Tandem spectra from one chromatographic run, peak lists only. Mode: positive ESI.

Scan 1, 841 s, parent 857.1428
strong (>30%): 855.2097
medium (5-30%): 225.0394 285.0083 299.0598 300.0700 301.0649 355.0672 355.0993 356.0724 357.0679 358.0671 360.0658 373.1031 429.0916
weak (<5%): 117.0907 157.0191 208.8697 284.0498 286.0153 300.1176 302.0583 357.0012 359.0277 376.0716 503.0425 795.4185 830.6392 855.0691

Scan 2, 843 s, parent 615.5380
strong (>30%): 125.0420 161.0618 195.1064 217.0977 219.1115 226.9320 251.0259 275.0491 291.1521 295.1121 311.1465 323.1439 343.2264 361.2745 370.1130 389.3063 429.3032 440.9496 495.1856 520.1951 523.5964 559.5107 599.4560 611.9085 613.3749 613.4457 613.4830 613.5472

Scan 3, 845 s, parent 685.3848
strong (>30%): 175.0397 211.0189 216.9243 222.8559 225.0681 253.2899 261.0649 267.1257 315.1521 333.1352 347.1495 355.0614 499.4453 562.2375 614.4598 619.4996 637.2552 682.1103
medium (5-30%): 197.0765 201.0879 255.1093 302.0343 321.0207 344.8647 364.1810 376.3291 572.1874 641.4669

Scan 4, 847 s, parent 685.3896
strong (>30%): 158.9671 216.9205 218.9170 226.9495 287.1411 303.0184 359.0286 411.0254 619.4966 667.5215 668.5297 683.6307
medium (5-30%): 123.0446 147.0074 162.0520 164.9237 219.1024 251.0338 285.0047 313.1539 351.0478 352.9041 368.9471 390.1932 400.1136 429.0890 430.0845 682.2796

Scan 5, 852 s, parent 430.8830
strong (>30%): 158.9635 226.9505
medium (5-30%): 159.9751 160.9723 177.0506 198.9909 211.1297 224.0592 226.8279 233.0349 249.0966 271.1310 303.0805 311.2960 315.1203 351.0165 385.3556 413.2155 428.4253 429.2618 429.3110
weak (<5%): 237.0798

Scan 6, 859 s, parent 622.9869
strong (>30%): 393.9690 475.9967 477.9877 540.0047 558.0167
medium (5-30%): 269.9292 270.0008 309.9437 311.9438 329.9569 331.9501 349.9601 351.9572 352.9460 353.9541 373.9644 391.9758 413.9741 415.9775 455.9825 457.9815 541.0056
weak (<5%): 274.9330 292.9278 493.9977 539.9225 559.0186

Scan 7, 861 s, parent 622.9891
strong (>30%): 393.9702 477.9860 540.0049
medium (5-30%): 269.9369 287.9461 288.9308 289.9388 291.9398 329.9569 331.9538 333.9494 351.9590 352.9535 353.9532 391.9661 395.9669 413.9774 415.9703 416.9492 455.9854 475.9908 478.9836 541.0094 558.0184 559.0246
weak (<5%): 206.9668 373.9591

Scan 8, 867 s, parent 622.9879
strong (>30%): 477.9868 540.0038
medium (5-30%): 289.9444 331.9525 351.9604 393.9688 413.9782 415.9702 455.9878 457.9826 475.9926 541.0118 558.0154
weak (<5%): 186.9630 287.9470 329.9608 349.9700 352.9475 353.9542 414.9647 456.9866 478.9875

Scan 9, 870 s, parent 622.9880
strong (>30%): 477.9889 540.0059 558.0154
medium (5-30%): 245.9355 269.9341 287.9478 289.9413 331.9520 351.9558 393.9702 395.9635 413.9771 415.9707 455.9854 457.9842 475.9951 478.9830 541.0104
weak (<5%): 274.9370 291.9347 329.9596 353.9543 354.9450 391.9703 411.9841

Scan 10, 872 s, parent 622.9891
strong (>30%): 477.9893 540.0059 558.0156
medium (5-30%): 289.9421 331.9505 351.9562 393.9691 395.9676 413.9754 415.9710 455.9837 475.9914 478.9861 541.0119
weak (<5%): 311.9466 353.9566 457.9811 494.0089

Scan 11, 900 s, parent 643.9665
strong (>30%): 97.0642 154.9399 158.0321 162.0033 230.0762 299.8911 303.0526 307.9826 309.1317 310.8429 319.9166 346.3006 361.9395 426.2356 436.7245 439.0900 441.3685 455.7448 458.1320 472.7795 490.7661 493.8227 504.9269 518.0222 519.7549 533.2924 602.0228 603.0184

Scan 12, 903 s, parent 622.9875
strong (>30%): 477.9893 540.0052 558.0171
medium (5-30%): 289.9428 331.9535 351.9628 373.9641 393.9691 413.9767 415.9719 455.9894 475.9919 541.0099
weak (<5%): 269.9355 291.9393 353.9537 416.9580 457.9793 559.0162

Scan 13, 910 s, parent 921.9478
strong (>30%): 253.8342 289.9359 302.9708 321.9265 463.7512 517.4125 525.1693 565.9818 571.7373 604.6261 622.0177 622.0740 623.0284 648.9127 688.0913 708.9092 722.8926 732.9509 754.6976 762.7977 768.8129 773.1622

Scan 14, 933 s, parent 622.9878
strong (>30%): 477.9880 540.0055 558.0140
medium (5-30%): 289.9422 331.9535 351.9604 353.9570 393.9694 413.9769 415.9737 455.9872 457.9810 475.9926 541.0076
weak (<5%): 329.9568 333.9474

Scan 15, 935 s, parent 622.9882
strong (>30%): 477.9901 540.0051 558.0163
medium (5-30%): 269.9377 287.9481 289.9427 331.9528 351.9581 393.9704 413.9757 415.9734 455.9870 457.9828 475.9930 541.0069
weak (<5%): 349.9653 353.9552 478.9858

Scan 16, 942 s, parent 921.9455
strong (>30%): 174.0546 300.9142 305.2437 332.1080 544.7501 562.7910 606.7515 622.0270 624.0250 674.7612 677.9747 709.2810 725.9512 743.9402 745.9310 761.5239 821.0960 847.8444

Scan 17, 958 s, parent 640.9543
strong (>30%): 168.1148 185.9876 272.9822 602.0231 603.0284
medium (5-30%): 188.9940 223.9971 315.2109 370.8295 400.7506 438.8827 468.7094 553.6780 622.1364

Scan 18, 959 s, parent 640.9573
strong (>30%): 602.0153
medium (5-30%): 109.0258 213.9636 301.9224 307.9885 335.3118 443.1508 540.0054 566.7759 569.8929 586.1343 603.0527 615.6779 622.6606

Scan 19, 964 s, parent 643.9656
strong (>30%): 303.8448 362.7948 382.9004 390.9319 463.8589 474.8628 571.3542 602.0255
medium (5-30%): 155.9671 210.9071 267.9792 322.9417 373.2154 379.9098 390.6987 417.8563 457.9751 476.8282 484.8055 492.6901 516.7925 519.9788 521.6338 531.8093 605.0128 622.0259

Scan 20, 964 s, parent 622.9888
strong (>30%): 477.9895 540.0058 558.0161
medium (5-30%): 289.9419 291.9393 331.9529 351.9574 393.9692 395.9634 413.9758 415.9718 455.9865 457.9802 475.9936 478.9874 541.0082
weak (<5%): 329.9566 333.9482 373.9627 559.0162

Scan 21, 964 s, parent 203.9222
strong (>30%): 134.9579 135.9466 149.9077 150.9153 151.9113 165.9237 167.9174 185.0525 185.9255 186.9268 201.9534
medium (5-30%): 130.9236 149.9330 153.0066 160.8822 168.8998 168.9237 169.9401 177.9034 202.1342

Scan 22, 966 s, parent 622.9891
strong (>30%): 477.9889 540.0057 558.0181
medium (5-30%): 289.9420 329.9576 331.9546 351.9594 353.9521 373.9639 393.9696 413.9767 415.9726 455.9865 457.9833 475.9929 541.0096 559.0203
weak (<5%): 287.9477 290.9250 416.9586 476.9925

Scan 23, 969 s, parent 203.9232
strong (>30%): 131.9739 132.9456 147.9400 148.9298 149.9059 160.9256 166.9485 168.9250 177.9158 184.9585 185.9254 186.0656 186.9334 201.9439
medium (5-30%): 148.9644 170.9241

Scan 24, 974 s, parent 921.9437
strong (>30%): 622.0212
medium (5-30%): 151.9675 221.0728 281.0463 305.2426 320.8766 442.3556 538.3394 616.6355 644.0140 683.8450 688.0917 704.6682 793.3893 843.8128

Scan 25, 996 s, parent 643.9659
strong (>30%): 247.0111 264.9362 399.7748 453.9889 457.1920 459.8516 477.0451 517.2885 540.0268 582.0039 602.0355 641.0060

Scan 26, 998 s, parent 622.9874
strong (>30%): 477.9885 540.0062 558.0169
medium (5-30%): 269.9348 287.9469 289.9424 331.9550 351.9598 393.9704 413.9763 415.9724 455.9872 457.9835 475.9920 541.0076
weak (<5%): 291.9373 311.9497 353.9550 373.9649 395.9677 559.0193

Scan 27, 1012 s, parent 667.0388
strong (>30%): 622.0272
medium (5-30%): 540.0014 623.0323

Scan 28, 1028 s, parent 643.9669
strong (>30%): 176.0625 308.7578 416.9507 494.7130 519.0379 586.6611 587.9343 590.6581 602.0377 603.9924

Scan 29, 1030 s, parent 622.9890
strong (>30%): 477.9878 540.0055 558.0158
medium (5-30%): 287.9489 289.9431 331.9532 351.9613 393.9716 413.9775 415.9724 455.9890 457.9824 475.9940 478.9870 541.0078
weak (<5%): 269.9354 290.9257 291.9384 395.9621

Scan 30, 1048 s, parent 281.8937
strong (>30%): 263.9033
medium (5-30%): 128.0644 135.1176 137.0591 202.8915 207.9647 212.8987 219.0134 226.8956 227.8846 228.8996 240.9603 242.9475 244.9036 245.7284 254.9914 255.9007 264.9064 267.9681 269.0074 270.9417

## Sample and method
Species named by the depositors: Colostethus panamansis
Acquired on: maXis
Extract: ethyl acetate
Medium: R2A broth
Setting: dorsal skin
Title: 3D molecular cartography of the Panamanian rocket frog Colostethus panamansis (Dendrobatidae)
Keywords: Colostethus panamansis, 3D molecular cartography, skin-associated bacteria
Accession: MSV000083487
